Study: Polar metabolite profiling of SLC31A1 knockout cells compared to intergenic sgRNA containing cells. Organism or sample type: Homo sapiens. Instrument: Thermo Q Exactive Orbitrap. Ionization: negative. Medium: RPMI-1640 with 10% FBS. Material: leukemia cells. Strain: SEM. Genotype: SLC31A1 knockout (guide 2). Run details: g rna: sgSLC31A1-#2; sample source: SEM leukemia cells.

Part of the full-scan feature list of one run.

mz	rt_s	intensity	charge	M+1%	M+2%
198.060	682	3.4e5	-	-	-
319.044	682	2.2e5	-	-	-
437.037	682	1.1e5	-	-	-
104.035	682	1.0e5	-	-	-
280.018	682	1.0e5	-	-	-
320.031	683	1.9e5	-	-	-
265.056	683	1.3e5	-	-	-
428.990	683	1.3e5	-	-	-
302.052	683	1.1e5	-	-	-
321.001	683	8.4e4	-	-	-
197.978	684	7.1e5	-	-	-
295.046	684	2.7e5	-	-	-
105.015	684	1.7e5	-	-	-
466.943	684	1.6e5	-	-	-
203.020	684	1.6e5	-	-	-
179.020	685	9.1e5	1	9	-
395.028	685	6.1e5	1	13	-
279.015	685	4.9e5	-	-	-
251.041	685	2.7e5	-	-	-
88.040	685	2.1e5	-	-	-
114.020	685	1.9e5	-	-	-
405.040	685	1.7e5	-	-	-
234.062	685	1.6e5	-	-	-
149.061	685	1.1e5	-	-	-
333.019	685	9.9e4	-	-	-
163.040	685	9.1e4	-	-	-
479.048	685	9.1e4	-	-	-
108.004	686	4.3e5	-	-	-
394.031	686	1.8e5	-	-	-
303.045	686	1.6e5	-	-	-
483.043	686	1.6e5	-	-	-
197.018	686	1.3e5	-	-	-
375.030	686	1.2e5	-	-	-
189.040	686	1.2e5	-	-	-
405.028	686	1.0e5	-	-	-
197.010	686	9.2e4	-	-	-
388.966	687	3.9e5	1	16	-
158.009	687	2.6e5	-	-	-
432.092	687	2.4e5	-	-	-
287.041	687	2.0e5	-	-	-
184.986	687	1.7e5	-	-	-
154.012	687	1.7e5	-	-	-
265.048	687	1.2e5	-	-	-
214.985	687	1.1e5	-	-	-
198.017	687	1.0e5	-	-	-
267.015	687	1.0e5	-	-	-
427.022	687	8.8e4	-	-	-
205.035	687	8.7e4	-	-	-
658.888	687	8.6e4	-	-	-
351.080	687	8.4e4	-	-	-
247.046	689	7.2e5	-	-	-
285.073	689	7.0e5	1	10	-
293.051	689	6.7e5	1	13	-
267.036	689	3.6e5	-	-	-
373.061	689	2.2e5	-	-	-
170.997	689	1.3e5	-	-	-
453.033	689	9.0e4	-	-	-
218.031	689	8.8e4	-	-	-
197.912	690	3.6e5	-	-	-
241.012	690	3.3e5	-	-	-
249.061	690	3.1e5	-	-	-
249.025	690	3.1e5	-	-	-
157.025	690	2.6e5	-	-	-
281.051	690	2.4e5	-	-	-
402.011	690	2.1e5	-	-	-
255.015	690	1.7e5	-	-	-
508.062	690	1.3e5	-	-	-
242.031	690	1.1e5	-	-	-
363.057	691	3.8e5	-	-	-
509.059	691	2.8e5	-	-	-
351.057	691	1.4e5	-	-	-
135.073	691	1.0e5	-	-	-
341.073	692	6.2e5	1	18	-
263.041	692	3.5e5	-	-	-
602.987	692	2.8e5	-	-	-
263.952	692	1.0e5	-	-	-
394.992	692	9.8e4	-	-	-
140.982	692	9.4e4	-	-	-
195.030	692	8.9e4	-	-	-
275.041	693	9.0e5	1	15	-
239.004	693	2.7e5	-	-	-
347.062	693	2.1e5	-	-	-
185.046	693	2.0e5	-	-	-
387.970	693	1.2e5	-	-	-
226.036	693	9.0e4	-	-	-
365.073	693	8.7e4	-	-	-
154.003	694	3.1e5	-	-	-
423.078	694	1.4e5	-	-	-
159.030	694	1.2e5	-	-	-
288.036	694	1.1e5	-	-	-
197.966	694	1.0e5	-	-	-
192.023	694	9.5e4	-	-	-
427.940	694	8.6e4	-	-	-
237.025	696	3.7e5	-	-	-
315.036	696	1.9e5	-	-	-
373.041	696	1.1e5	-	-	-
243.014	696	8.6e4	-	-	-
168.030	696	8.5e4	-	-	-
421.042	696	8.5e4	-	-	-
257.030	697	6.4e5	1	13	-
153.990	697	3.6e5	-	-	-
304.996	697	1.9e5	-	-	-
228.015	697	1.2e5	-	-	-
177.986	697	1.0e5	-	-	-
281.030	697	9.3e4	-	-	-
438.013	697	8.7e4	-	-	-
221.155	697	8.4e4	-	-	-
206.030	698	1.9e5	-	-	-
299.953	698	1.9e5	-	-	-
358.938	698	1.5e5	-	-	-
368.977	698	1.3e5	-	-	-
285.025	698	1.2e5	-	-	-
744.087	698	1.1e5	-	-	-
151.040	698	1.1e5	-	-	-
160.972	698	1.0e5	-	-	-
307.011	698	9.9e4	-	-	-
238.007	698	9.8e4	-	-	-
72.993	699	5.0e5	-	-	-
334.010	699	4.1e5	-	-	-
246.990	699	2.3e5	-	-	-
169.051	699	1.5e5	-	-	-
182.046	699	1.2e5	-	-	-
153.944	699	1.2e5	-	-	-
280.961	699	1.1e5	-	-	-
337.022	699	1.0e5	-	-	-
73.029	699	1.0e5	-	-	-
378.927	699	1.0e5	-	-	-
394.939	699	9.9e4	-	-	-
155.035	699	8.3e4	-	-	-
334.046	700	5.2e5	-	-	-
178.983	700	3.5e5	-	-	-
263.021	700	2.4e5	-	-	-
364.021	700	1.8e5	-	-	-
277.001	700	1.7e5	-	-	-
256.960	700	9.2e4	-	-	-
300.950	701	5.3e5	1	14	-
108.003	701	5.3e5	-	-	-
365.017	701	4.5e5	-	-	-
157.051	701	1.5e5	-	-	-
293.032	701	1.4e5	-	-	-
461.038	701	9.8e4	-	-	-
111.045	703	3.0e5	-	-	-
222.972	703	2.1e5	-	-	-
336.899	703	1.2e5	-	-	-
461.903	703	9.8e4	-	-	-
88.004	703	9.0e4	-	-	-
201.040	704	9.4e5	1	10	-
183.030	704	8.8e5	1	13	-
197.978	704	8.3e5	-	-	-
139.040	704	8.2e5	-	-	-
153.990	704	3.7e5	-	-	-
252.983	704	2.0e5	-	-	-
349.004	704	1.4e5	-	-	-
641.005	704	1.4e5	-	-	-
109.029	704	9.2e4	-	-	-
227.020	705	3.3e5	-	-	-
156.030	705	1.5e5	-	-	-
212.020	705	1.1e5	-	-	-
328.925	705	8.4e4	-	-	-
219.968	706	2.9e5	-	-	-
303.036	706	2.2e5	-	-	-
335.062	706	2.1e5	-	-	-
154.006	706	1.5e5	-	-	-
198.016	706	1.0e5	-	-	-
451.073	706	9.8e4	-	-	-
389.073	706	9.3e4	-	-	-
76.970	707	9.4e5	-	-	-
291.036	707	8.4e5	1	13	-
309.046	707	3.2e5	1	15	-
265.056	707	2.4e5	-	-	-
194.906	707	1.9e5	-	-	-
235.046	707	1.6e5	-	-	-
387.057	707	1.3e5	-	-	-
230.031	707	1.3e5	-	-	-
377.073	707	1.2e5	-	-	-
269.030	707	1.1e5	-	-	-
174.947	707	1.0e5	-	-	-
135.025	707	1.0e5	-	-	-
319.067	707	9.3e4	-	-	-
301.057	707	9.0e4	-	-	-
463.073	707	8.7e4	-	-	-
145.014	708	3.9e5	-	-	-
343.031	708	2.8e5	-	-	-
261.966	708	2.2e5	-	-	-
215.020	708	1.6e5	-	-	-
316.981	708	1.3e5	-	-	-
435.078	708	8.7e4	-	-	-
156.004	708	8.6e4	-	-	-
88.988	710	9.7e5	-	-	-
209.022	710	1.9e5	-	-	-
157.014	710	1.9e5	-	-	-
197.969	710	1.5e5	-	-	-
213.040	710	1.3e5	-	-	-
259.961	710	1.1e5	-	-	-
339.057	710	1.0e5	-	-	-
385.041	710	9.6e4	-	-	-
449.057	710	8.9e4	-	-	-
221.030	711	6.7e5	-	-	-
87.009	711	4.7e5	-	-	-
198.059	711	3.4e5	-	-	-
